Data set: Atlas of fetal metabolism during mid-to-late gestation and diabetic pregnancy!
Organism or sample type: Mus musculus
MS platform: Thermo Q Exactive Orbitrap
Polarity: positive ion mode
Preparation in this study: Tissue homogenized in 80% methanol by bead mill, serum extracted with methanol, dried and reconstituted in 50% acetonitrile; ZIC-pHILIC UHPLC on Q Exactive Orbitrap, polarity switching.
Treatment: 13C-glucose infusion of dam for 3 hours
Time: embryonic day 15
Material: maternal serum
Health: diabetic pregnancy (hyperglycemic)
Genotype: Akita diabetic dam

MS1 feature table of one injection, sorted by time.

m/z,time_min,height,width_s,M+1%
537.872,16.68,2.6e5,13,-
789.818,16.68,2.6e5,16,-
760.790,16.68,2.5e5,19,-
769.809,16.68,2.3e5,16,16
517.863,16.68,2.2e5,13,-
926.782,16.68,2.1e5,16,-
831.809,16.68,2.0e5,16,-
506.872,16.68,1.9e5,16,-
782.773,16.68,1.8e5,19,-
853.791,16.68,1.8e5,16,-
314.901,16.68,1.8e5,19,-
895.782,16.68,1.6e5,16,-
720.772,16.68,1.6e5,19,-
811.800,16.68,1.6e5,19,-
70.316,16.68,1.5e5,19,-
528.854,16.68,1.5e5,16,-
696.817,16.68,1.4e5,16,-
664.347,16.68,1.3e5,13,71
612.836,16.68,1.3e5,13,-
675.337,16.68,1.3e5,13,47
873.800,16.68,1.3e5,16,-
780.799,16.68,1.2e5,16,-
658.771,16.68,1.2e5,13,-
937.772,16.68,1.2e5,19,-
317.914,16.68,1.2e5,19,-
475.872,16.68,1.1e5,19,-
844.771,16.68,1.1e5,13,-
79.647,16.68,1.1e5,16,-
990.755,16.68,1.1e5,19,-
622.356,16.68,1.1e5,16,-
915.790,16.68,1.0e5,16,-
759.319,16.68,1.0e5,16,-
665.818,16.68,1.0e5,13,-
717.328,16.68,1.0e5,16,-
455.862,16.68,9.7e4,13,-
928.754,16.68,9.6e4,16,-
497.854,16.68,9.6e4,13,-
623.827,16.68,9.5e4,9,-
77.204,16.68,9.3e4,19,-
801.311,16.68,9.2e4,9,-
804.754,16.68,9.2e4,16,-
398.883,16.68,9.1e4,16,-
539.845,16.68,8.6e4,13,-
88.978,16.68,8.6e4,16,-
209.972,16.68,8.6e4,19,-
979.762,16.68,7.7e4,19,-
707.807,16.68,7.4e4,16,-
957.781,16.68,7.3e4,9,-
379.915,16.68,7.3e4,13,-
206.943,16.68,6.8e4,56,-
413.871,16.68,6.8e4,13,-
790.319,16.68,6.6e4,13,-
444.872,16.68,6.6e4,13,-
728.319,16.68,6.5e4,13,-
72.758,16.68,6.3e4,16,-
770.310,16.68,6.3e4,16,59
748.328,16.68,5.9e4,16,81
885.292,16.68,5.9e4,16,-
251.943,16.68,5.8e4,13,-
525.897,16.68,5.5e4,13,-
420.865,16.68,5.4e4,16,-
927.281,16.68,5.2e4,13,-
686.328,16.68,5.2e4,13,-
634.818,16.68,5.1e4,16,-
354.894,16.68,5.0e4,16,-
602.346,16.68,5.0e4,13,-
98.309,16.68,4.8e4,16,-
86.536,16.68,4.8e4,16,-
91.286,16.68,4.8e4,22,-
875.771,16.68,4.6e4,19,-
812.300,16.68,4.5e4,19,-
106.942,16.68,4.2e4,16,-
169.979,16.68,4.1e4,19,-
718.800,16.68,3.9e4,16,-
74.229,16.68,3.8e4,13,-
82.027,16.68,3.5e4,19,-
832.310,16.68,3.3e4,19,-
866.756,16.68,2.9e4,29,-
168.970,16.73,4.1e5,22,-
128.935,16.73,2.7e5,25,-
168.938,16.73,2.3e5,25,-
168.939,16.73,2.1e5,25,-
128.943,16.73,2.0e5,16,-
234.957,16.73,2.0e5,22,-
128.964,16.73,1.9e5,19,-
128.946,16.73,1.8e5,25,-
128.972,16.73,1.7e5,16,-
186.956,16.73,1.4e5,19,-
190.953,16.73,1.4e5,22,-
168.955,16.73,1.3e5,16,-
581.835,16.73,1.2e5,13,-
296.974,16.73,1.1e5,22,-
168.914,16.73,1.1e5,22,-
128.945,16.73,1.0e5,22,-
127.969,16.73,9.7e4,16,-
274.788,16.73,9.7e4,19,-
104.008,16.73,9.4e4,25,-
168.974,16.73,9.3e4,16,-
168.931,16.73,9.2e4,13,-
296.864,16.73,8.7e4,16,-
318.962,16.73,8.7e4,16,-
580.364,16.73,8.1e4,16,-
252.921,16.73,7.2e4,19,-
380.981,16.73,6.0e4,16,-
168.958,16.73,5.8e4,16,-
274.986,16.73,5.6e4,16,-
854.292,16.73,5.4e4,16,-
84.963,16.73,5.1e4,19,-
380.821,16.73,4.9e4,13,-
234.967,16.73,4.4e4,22,-
234.943,16.73,4.3e4,13,-
274.880,16.73,4.2e4,16,-
234.868,16.73,4.1e4,13,-
212.852,16.73,3.7e4,16,-
171.099,16.73,3.5e4,19,-
358.992,16.73,3.1e4,19,-
128.933,16.78,2.3e5,16,-
598.841,16.78,1.8e5,9,-
671.832,16.78,1.8e5,13,-
900.765,16.78,1.7e5,13,-
682.823,16.78,1.7e5,13,-
766.805,16.78,1.7e5,9,-
629.841,16.78,1.7e5,16,-
692.782,16.78,1.4e5,13,-
754.782,16.78,1.3e5,13,-
234.819,16.78,1.2e5,19,-
651.822,16.78,1.1e5,9,-
587.849,16.78,1.1e5,13,-
630.783,16.78,1.1e5,13,-
735.804,16.78,1.1e5,9,-
693.814,16.78,9.7e4,13,-
609.832,16.78,8.8e4,16,-
168.935,16.78,7.5e4,22,-
861.776,16.78,7.0e4,13,-
106.960,16.78,3.6e4,22,-
732.800,16.84,4.3e5,16,-
710.818,16.84,3.9e5,16,-
440.837,16.84,3.9e5,13,-
586.818,16.84,3.1e5,16,-
816.782,16.84,3.1e5,13,-
462.818,16.84,2.7e5,16,-
670.801,16.84,2.7e5,16,-
794.801,16.84,2.2e5,16,-
524.818,16.84,1.8e5,16,-
144.945,16.84,1.6e5,22,-
144.880,16.84,1.5e5,22,-
292.881,16.84,1.4e5,16,-
608.800,16.84,1.4e5,13,-
336.870,16.84,1.2e5,13,-
838.763,16.84,9.4e4,13,-
546.801,16.84,8.8e4,13,-
372.828,16.89,4.1e5,13,-
580.811,16.89,4.0e5,13,-
496.828,16.89,3.2e5,13,-
664.792,16.89,3.1e5,13,-
434.828,16.89,2.7e5,13,-
642.811,16.89,2.5e5,13,-
412.821,16.89,2.3e5,13,-
224.912,16.89,2.0e5,16,-
230.907,16.89,1.2e5,16,-
292.907,16.89,6.7e4,16,-
474.847,16.94,3.6e5,13,-
596.784,16.94,3.2e5,13,-
284.875,16.94,2.8e5,13,-
144.908,16.94,2.7e5,16,-
512.802,16.94,2.6e5,13,-
388.802,16.94,2.5e5,9,-
330.862,16.94,2.3e5,13,-
144.921,16.94,1.7e5,13,-
124.943,16.94,6.6e4,19,-
200.862,16.94,5.6e4,13,-
392.862,16.94,4.8e4,13,-
78.964,16.94,4.1e4,16,-
156.945,16.94,3.1e4,19,-
490.821,17.00,2.9e5,13,-
80.954,17.00,2.9e5,19,-
346.836,17.00,2.8e5,16,-
628.732,17.00,2.6e5,10,-
528.776,17.00,2.6e5,13,-
612.758,17.00,2.4e5,13,-
160.921,17.00,2.1e5,13,-
592.774,17.00,1.6e5,13,-
246.881,17.00,1.6e5,16,-
712.714,17.00,1.5e5,10,-
466.776,17.00,1.5e5,13,-
160.894,17.00,1.4e5,16,-
430.818,17.00,1.4e5,13,-
160.908,17.00,1.4e5,20,-
404.776,17.00,1.3e5,10,-
324.829,17.00,1.3e5,13,-
690.732,17.00,1.3e5,13,-
368.818,17.00,1.2e5,13,-
308.880,17.00,1.0e5,13,-
408.837,17.00,8.9e4,13,-
300.849,17.00,8.5e4,13,-
566.732,17.00,7.3e4,13,-
160.887,17.00,5.4e4,13,-
160.910,17.00,5.3e4,16,-
504.732,17.00,4.3e4,13,-
338.805,17.05,4.4e5,13,-
